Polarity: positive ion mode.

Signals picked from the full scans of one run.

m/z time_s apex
135.974 5 7.2e0
252.855 7 1.0e1
223.065 8 1.3e1
378.836 8 5.1e0
102.968 9 1.3e1
261.856 10 6.1e0
182.965 11 2.5e1
386.851 11 6.1e0
382.841 12 1.1e1
291.892 12 9.2e0
157.999 12 5.1e0
149.954 13 8.1e0
298.084 14 1.1e1
195.910 14 7.1e0
114.962 15 2.3e1
178.992 15 1.1e1
446.777 15 6.8e0
101.010 15 6.1e0
339.807 15 6.1e0
165.988 15 4.1e0
113.962 16 2.0e1
128.949 16 1.4e1
185.985 17 1.8e1
252.860 17 6.6e0
437.755 19 8.1e0
113.940 22 9.1e0
444.752 22 6.1e0
195.918 24 1.1e1
101.507 26 8.1e0
144.966 27 1.8e1
403.742 27 9.1e0
116.948 27 6.1e0
302.857 28 9.9e0
156.966 28 7.1e0
579.651 29 4.1e0
267.897 30 1.5e1
108.959 30 1.2e1
113.964 30 1.1e1
126.970 30 7.7e0
128.030 30 5.1e0
101.006 30 5.1e0
187.979 31 1.5e1
116.953 32 1.5e1
155.973 32 1.1e1
377.832 32 9.1e0
137.964 34 2.3e1
125.968 34 2.0e1
147.949 35 2.5e1
298.078 35 1.3e1
144.994 35 1.0e1
278.903 35 7.1e0
281.051 36 1.8e1
103.964 36 1.8e1
188.976 36 1.2e1
117.934 38 1.5e1
105.964 38 9.1e0
147.955 39 2.3e1
144.964 39 2.2e1
179.068 39 7.2e0
185.991 40 1.2e1
789.777 44 2.7e1
130.967 44 2.4e1
281.052 55 2.5e1
626.988 60 1.7e1
501.939 61 2.3e1
172.978 62 2.4e1
704.028 62 2.3e1
365.101 62 2.0e1
610.038 62 1.7e1
281.045 64 1.6e1
479.964 65 2.0e1
336.972 66 2.7e1
393.986 66 2.5e1
115.038 66 1.6e1
322.968 67 2.8e1
451.053 67 2.1e1
250.974 67 1.4e1
429.007 68 2.0e1
836.090 69 1.7e1
190.949 69 1.2e1
129.026 69 1.0e1
278.035 69 9.2e0
411.006 70 2.0e1
477.001 71 2.5e1
183.962 72 1.0e1
117.961 72 1.0e1
146.957 72 7.1e0
141.958 73 2.3e1
102.058 73 1.3e1
110.009 74 2.6e1
343.990 74 1.4e1
303.995 76 9.2e0
627.998 78 1.8e1
142.993 79 1.4e1
252.981 80 2.5e1
304.151 80 1.9e1
127.039 80 1.4e1
415.002 80 1.4e1
836.078 80 1.2e1
713.881 80 8.1e0
